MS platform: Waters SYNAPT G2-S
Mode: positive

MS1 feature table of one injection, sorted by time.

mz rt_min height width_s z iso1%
502.227 14.43 2.7e2 1 - -
269.096 14.43 2.2e2 1 - -
553.215 14.43 3.2e2 1 - -
507.338 14.43 2.2e2 2 - -
397.040 14.43 2.1e2 5 - -
540.245 14.43 3.4e2 5 - -
410.019 14.43 3.1e2 8 - -
104.008 14.43 2.5e2 8 - -
98.961 14.44 2.7e2 6 - -
591.240 14.46 3.1e2 5 - -
484.291 14.46 3.0e2 4 - -
538.206 14.49 2.4e2 5 - -
606.219 14.51 2.5e2 4 - -
113.963 14.52 3.9e2 7 - -
518.193 14.52 2.6e2 2 - -
504.269 14.54 2.9e2 4 - -
141.957 14.54 2.6e2 2 - -
171.147 14.54 2.3e2 2 - -
402.012 14.54 2.6e2 1 - -
486.262 14.54 2.1e2 1 - -
539.253 14.55 4.5e2 3 1 23
279.090 14.55 4.2e2 5 - -
126.970 14.56 2.2e2 2 - -
125.985 14.57 2.3e2 1 - -
517.186 14.57 2.2e2 2 - -
523.285 14.58 2.8e2 1 - -
113.962 14.59 3.7e2 4 - -
821.026 14.59 2.3e2 1 - -
410.019 14.60 2.9e2 2 - -
428.031 14.60 2.7e2 2 - -
539.244 14.60 2.6e2 1 - -
115.957 14.60 2.1e2 2 - -
466.274 14.61 4.0e2 1 - -
104.008 14.62 2.3e2 3 - -
535.198 14.62 2.7e2 4 1 47
411.520 14.62 3.1e2 1 - -
466.279 14.63 4.6e2 4 - -
483.295 14.63 3.5e2 2 - -
535.191 14.63 2.3e2 2 - -
412.019 14.65 2.1e2 1 - -
98.961 14.66 3.5e2 1 - -
139.987 14.66 2.7e2 4 - -
136.062 14.66 2.2e2 2 - -
171.148 14.67 2.2e2 4 - -
466.282 14.67 3.1e2 4 - -
522.276 14.68 4.1e2 5 - -
483.291 14.68 3.2e2 4 - -
104.008 14.68 3.0e2 2 - -
136.060 14.68 2.6e2 3 - -
412.013 14.71 3.1e2 3 - -
410.023 14.71 2.8e2 3 - -
371.254 14.73 2.5e2 3 - -
437.471 14.73 4.7e2 6 2 37
402.009 14.73 2.4e2 2 - -
411.517 14.74 3.9e2 4 - -
410.018 14.74 3.2e2 1 - -
424.304 14.75 2.5e2 2 1 31
501.301 14.75 2.3e2 2 - -
137.987 14.76 3.7e2 2 - -
538.251 14.76 3.2e2 1 - -
411.011 14.77 5.2e2 2 - -
500.299 14.77 4.9e2 5 - -
104.008 14.77 2.3e2 3 - -
125.985 14.78 3.6e2 2 - -
437.473 14.79 4.2e2 2 - -
139.988 14.79 2.3e2 1 - -
125.986 14.80 2.9e2 1 - -
113.963 14.81 4.9e2 4 - -
538.246 14.82 2.7e2 4 - -
126.970 14.83 2.4e2 1 - -
412.016 14.84 2.4e2 2 - -
500.294 14.85 3.5e2 3 1 42
141.958 14.85 2.2e2 1 - -
459.589 14.85 2.1e2 1 - -
279.090 14.87 3.8e2 1 - -
131.929 14.87 2.9e2 1 - -
482.290 14.87 2.5e2 3 - -
437.973 14.87 2.4e2 4 - -
279.093 14.88 2.5e2 2 - -
422.995 14.88 2.2e2 1 - -
98.961 14.88 3.4e2 1 - -
538.245 14.88 2.5e2 5 1 39
821.028 14.89 2.9e2 1 - -
279.089 14.89 2.6e2 1 - -
139.987 14.89 2.5e2 1 - -
97.968 14.90 3.4e2 2 - -
279.091 14.93 4.0e2 1 - -
139.987 14.93 2.6e2 3 - -
411.520 14.94 4.2e2 2 - -
410.023 14.94 2.9e2 1 - -
171.148 14.94 2.6e2 2 - -
428.032 14.94 2.2e2 3 - -
115.957 14.94 2.7e2 4 - -
131.929 14.94 2.3e2 2 - -
411.512 14.96 2.2e2 1 - -
410.021 14.97 2.9e2 3 - -
463.030 14.97 2.2e2 1 - -
428.469 14.97 2.2e2 1 - -
411.518 14.98 3.3e2 2 - -
412.014 14.98 3.4e2 1 - -
437.470 14.98 5.0e2 2 2 37
136.061 14.99 3.5e2 1 - -
98.960 14.99 3.1e2 2 - -
428.029 14.99 2.3e2 2 - -
139.987 14.99 2.5e2 1 - -
538.249 15.00 2.1e2 1 - -
422.992 15.00 2.4e2 2 - -
821.030 15.00 2.8e2 1 - -
437.473 15.01 4.8e2 2 - -
125.985 15.01 3.1e2 5 - -
411.517 15.02 2.1e2 2 - -
115.956 15.02 2.4e2 4 - -
136.062 15.03 2.4e2 2 - -
104.008 15.03 2.4e2 1 - -
464.281 15.04 3.6e2 2 - -
235.168 15.04 2.2e2 1 - -
426.313 15.04 3.4e2 1 - -
97.968 15.05 3.1e2 3 - -
125.986 15.05 2.9e2 4 - -
241.191 15.10 3.4e2 6 - -
187.145 15.10 2.1e2 8 - -
254.201 15.12 5.0e2 6 - -
155.084 15.12 5.0e2 6 - -
143.083 15.12 5.0e2 6 - -
169.099 15.12 4.2e2 6 - -
503.226 15.12 3.8e2 6 - -
465.209 15.12 3.8e2 7 - -
225.162 15.12 3.4e2 7 - -
147.116 15.12 3.4e2 7 - -
197.130 15.12 3.2e2 6 - -
255.209 15.12 3.2e2 7 - -
215.176 15.12 3.1e2 6 - -
118.064 15.12 2.9e2 6 - -
287.196 15.12 2.8e2 6 - -
181.099 15.12 2.7e2 7 - -
212.150 15.12 2.6e2 6 - -
419.256 15.12 2.6e2 5 - -
173.132 15.12 2.5e2 7 - -
870.498 15.12 2.4e2 5 - -
873.492 15.12 2.3e2 5 - -
255.171 15.12 2.2e2 6 - -
133.100 15.12 2.2e2 7 - -
781.547 15.12 2.2e2 5 - -
223.146 15.17 3.2e2 8 - -
153.068 15.17 2.5e2 7 - -
408.171 15.17 4.4e2 7 1 37
313.213 15.17 3.6e2 6 - -
197.107 15.17 3.0e2 7 - -
105.069 15.17 2.9e2 8 - -
443.233 15.17 2.6e2 4 - -
462.203 15.17 2.4e2 7 - -
237.161 15.17 2.3e2 5 - -
130.076 15.17 2.3e2 4 - -
167.085 15.17 2.3e2 7 - -
168.078 15.17 2.2e2 8 - -
156.092 15.18 3.9e2 6 - -
484.219 15.18 3.5e2 1 1 39
800.571 15.18 3.1e2 6 - -
320.240 15.18 3.0e2 8 - -
179.084 15.18 2.9e2 4 - -
161.131 15.18 2.4e2 1 - -
417.234 15.18 2.3e2 6 - -
169.101 15.18 2.2e2 1 - -
131.084 15.18 4.1e2 7 - -
117.069 15.18 2.4e2 6 - -
299.198 15.18 2.3e2 6 - -
119.085 15.18 2.1e2 7 - -
409.288 15.18 3.3e2 6 - -
489.227 15.18 2.7e2 1 - -
448.248 15.19 3.6e2 8 - -
462.157 15.19 2.3e2 7 - -
480.166 15.19 2.2e2 2 - -
215.620 15.19 2.6e2 2 - -
393.205 15.19 2.2e2 8 - -
411.514 15.19 2.2e2 6 - -
485.210 15.19 2.4e2 1 - -
402.010 15.20 2.5e2 1 - -
209.133 15.20 3.0e2 2 - -
483.210 15.21 2.5e2 1 - -
125.985 15.21 3.1e2 2 - -
97.968 15.21 3.1e2 1 - -
391.284 15.23 2.3e2 1 - -
432.272 15.23 2.2e2 2 - -
115.956 15.24 2.9e2 1 - -
136.061 15.24 2.6e2 2 - -
428.032 15.24 2.5e2 2 - -
279.088 15.24 2.7e2 2 - -
240.232 15.24 2.8e2 1 - -
131.928 15.26 2.3e2 5 - -
445.576 15.27 3.0e2 1 - -
397.039 15.28 3.2e2 1 - -
126.970 15.28 2.5e2 2 - -
464.278 15.29 3.1e2 1 - -
411.518 15.30 2.5e2 4 - -
356.265 15.32 2.3e2 1 - -
125.985 15.32 2.8e2 6 - -
136.061 15.32 2.5e2 1 - -
115.957 15.32 2.9e2 2 - -
459.588 15.34 2.3e2 3 - -
171.148 15.37 2.1e2 5 - -
98.961 15.37 2.7e2 4 - -
355.256 15.38 3.7e2 1 - -
437.470 15.38 3.3e2 3 - -
126.971 15.38 2.7e2 1 - -
410.021 15.39 2.4e2 1 - -
235.167 15.39 2.2e2 1 - -
437.472 15.44 4.1e2 2 2 57
344.296 15.44 2.6e2 1 - -
422.993 15.44 2.3e2 3 - -
422.997 15.44 2.2e2 1 - -
445.574 15.44 2.1e2 3 - -
133.928 15.45 2.4e2 1 - -
341.091 15.45 2.2e2 1 - -
136.061 15.45 2.9e2 2 - -
131.928 15.46 2.2e2 1 - -
410.021 15.46 2.2e2 1 - -
279.090 15.47 4.7e2 6 - -
98.961 15.47 3.0e2 2 - -
397.041 15.47 2.3e2 2 - -
136.060 15.48 2.7e2 1 - -
301.283 15.48 2.6e2 2 - -
241.232 15.49 3.4e2 2 - -
428.465 15.49 2.2e2 1 - -
139.987 15.49 2.2e2 5 - -
241.234 15.49 2.9e2 1 - -
411.519 15.51 2.8e2 2 - -
115.956 15.53 2.4e2 2 - -
343.287 15.53 2.4e2 2 - -
235.167 15.55 2.3e2 4 - -
131.929 15.56 2.5e2 2 - -
392.313 15.56 3.2e2 3 - -
441.229 15.56 2.9e2 3 - -
464.275 15.56 2.2e2 3 - -
440.311 15.59 2.6e2 6 - -
195.135 15.59 2.5e2 3 - -
181.120 15.59 2.2e2 2 - -
749.563 15.59 2.2e2 3 - -
436.245 15.59 4.6e2 3 1 42
413.233 15.59 4.5e2 2 - -
824.533 15.59 4.1e2 3 - -
198.114 15.59 3.3e2 4 - -
458.324 15.59 2.3e2 3 - -
218.627 15.60 4.7e2 2 - -
375.286 15.60 4.0e2 4 - -
796.573 15.60 3.9e2 1 2 63
275.197 15.60 3.8e2 3 - -
410.185 15.60 3.6e2 4 - -
428.194 15.60 3.5e2 3 - -
221.151 15.60 2.8e2 2 - -
98.961 15.60 2.6e2 6 - -
786.086 15.60 5.2e2 3 1 64
257.223 15.60 3.5e2 1 - -
464.171 15.60 3.1e2 4 - -
490.242 15.60 2.7e2 4 - -
411.516 15.60 2.6e2 8 - -
141.959 15.60 2.4e2 3 - -
807.568 15.61 4.8e2 1 1 57
243.209 15.61 3.3e2 5 - -
161.131 15.61 3.3e2 4 - -
247.167 15.61 3.1e2 4 - -
355.260 15.61 2.7e2 3 - -
982.233 15.61 2.4e2 3 2 88
235.169 15.61 2.1e2 4 - -
227.633 15.61 4.5e2 4 - -
229.192 15.61 3.0e2 1 - -
356.264 15.61 2.8e2 2 - -
139.986 15.61 2.3e2 3 - -
321.251 15.61 4.7e2 3 - -
488.234 15.61 3.9e2 4 - -
412.012 15.62 2.6e2 4 - -
539.201 15.69 4.0e2 4 - -
713.416 15.69 3.9e2 6 - -
243.206 15.69 3.3e2 3 - -
705.434 15.69 2.2e2 5 - -
955.540 15.70 4.6e2 5 - -
1154.744 15.70 2.7e2 5 - -
133.100 15.72 4.7e2 6 - -
460.284 15.72 4.3e2 5 2 67
153.068 15.72 3.6e2 4 - -
264.154 15.72 2.9e2 3 - -
167.084 15.72 2.8e2 6 - -
945.061 15.72 2.5e2 4 - -
91.054 15.72 2.4e2 6 - -
295.239 15.72 2.3e2 4 - -
541.203 15.72 2.3e2 6 - -
1144.762 15.72 2.3e2 4 - -
280.188 15.72 2.2e2 5 - -
1143.252 15.72 4.9e2 3 2 112
129.068 15.72 4.8e2 4 - -
157.099 15.72 4.4e2 6 - -
243.172 15.72 4.3e2 4 - -
118.064 15.72 3.7e2 5 - -
470.252 15.72 3.6e2 6 - -
241.194 15.72 3.6e2 3 - -
695.448 15.72 3.2e2 4 - -
121.100 15.72 2.9e2 4 - -
255.209 15.72 2.9e2 3 - -
191.141 15.72 2.6e2 6 - -
320.219 15.72 2.4e2 6 - -
279.088 15.72 2.4e2 4 - -
413.288 15.72 2.4e2 6 - -
712.907 15.72 2.2e2 5 - -
974.514 15.72 2.2e2 5 - -
252.157 15.72 5.0e2 5 - -
117.069 15.72 5.0e2 3 - -
229.193 15.72 4.8e2 2 - -
131.084 15.72 4.4e2 7 - -
165.068 15.72 4.3e2 4 - -
926.079 15.72 4.2e2 3 2 153
265.193 15.72 3.9e2 6 - -
943.596 15.72 3.8e2 2 - -
197.130 15.72 3.7e2 3 - -
927.582 15.72 3.6e2 2 2 88
175.111 15.72 3.5e2 4 - -
243.208 15.72 3.2e2 5 - -
452.244 15.72 3.2e2 5 1 34
189.124 15.72 3.2e2 3 - -
704.930 15.72 3.1e2 2 - -
181.100 15.72 2.8e2 3 - -
152.061 15.72 2.7e2 8 - -
195.115 15.72 2.6e2 6 - -
1163.236 15.72 2.6e2 2 - -
684.938 15.72 2.5e2 2 - -
240.157 15.72 2.3e2 5 - -
278.171 15.73 4.5e2 3 - -
467.205 15.73 4.1e2 8 - -
712.917 15.73 3.6e2 2 1 55
487.224 15.73 3.3e2 2 - -
279.208 15.73 2.9e2 1 - -
720.401 15.73 2.9e2 6 2 107
226.141 15.73 2.7e2 5 - -
231.172 15.73 2.6e2 6 - -
483.222 15.73 2.5e2 5 - -
439.213 15.73 2.5e2 10 - -
469.790 15.73 2.3e2 4 - -
956.549 15.73 2.3e2 5 - -
415.134 15.73 2.3e2 3 - -
318.204 15.73 4.7e2 2 - -
988.510 15.73 3.9e2 7 1 67
203.177 15.73 3.4e2 4 - -
415.198 15.73 3.2e2 2 - -
931.088 15.73 2.6e2 4 - -
107.084 15.73 2.2e2 2 - -
149.131 15.74 4.9e2 5 - -
292.187 15.74 4.7e2 4 - -
183.115 15.74 4.5e2 5 - -
264.157 15.74 4.2e2 6 - -
217.156 15.74 4.0e2 4 - -
171.115 15.74 4.0e2 2 - -
963.537 15.74 3.7e2 2 - -
135.116 15.74 3.6e2 5 - -
154.075 15.74 2.7e2 6 - -
882.616 15.74 2.5e2 5 - -
943.588 15.74 2.4e2 7 - -
454.288 15.74 2.2e2 4 - -
929.586 15.74 4.9e2 2 2 69
952.552 15.74 4.8e2 2 - -
954.549 15.74 4.4e2 2 1 94
1143.256 15.74 3.7e2 2 - -
945.556 15.74 2.9e2 2 1 67
297.254 15.74 2.1e2 6 - -
701.424 15.74 4.7e2 5 1 59
468.211 15.74 4.1e2 5 - -
930.588 15.74 3.0e2 4 - -
142.076 15.74 2.7e2 5 - -
415.273 15.74 2.7e2 2 - -
957.544 15.74 2.6e2 4 - -
927.086 15.75 3.5e2 4 - -
507.239 15.75 3.0e2 8 - -
720.907 15.75 2.9e2 4 - -
245.638 15.75 2.6e2 5 - -
266.173 15.75 3.7e2 6 - -
278.174 15.75 2.9e2 2 - -
212.126 15.75 2.7e2 5 - -
415.027 15.75 2.2e2 6 - -
207.618 15.75 3.3e2 2 - -
960.559 15.75 2.7e2 3 1 51
492.257 15.75 2.3e2 3 - -
227.123 15.75 2.3e2 1 - -
474.311 15.76 2.9e2 2 - -
507.234 15.76 2.7e2 4 - -
509.234 15.76 2.6e2 7 - -
939.570 15.76 3.1e2 2 - -
510.254 15.76 2.8e2 7 - -
821.028 15.76 2.1e2 3 - -
508.235 15.76 4.4e2 2 - -
452.238 15.76 2.4e2 6 - -
488.764 15.76 2.4e2 6 - -
456.325 15.77 3.8e2 8 - -
437.471 15.77 3.7e2 6 - -
539.211 15.77 2.4e2 4 - -
540.207 15.77 2.3e2 3 - -
669.678 15.77 2.3e2 2 - -
467.210 15.77 3.9e2 1 - -
236.133 15.77 3.6e2 1 - -
694.954 15.77 2.8e2 1 - -
505.238 15.78 3.7e2 1 - -
211.148 15.78 3.0e2 2 - -
417.308 15.78 4.3e2 2 - -
136.061 15.83 2.4e2 4 - -
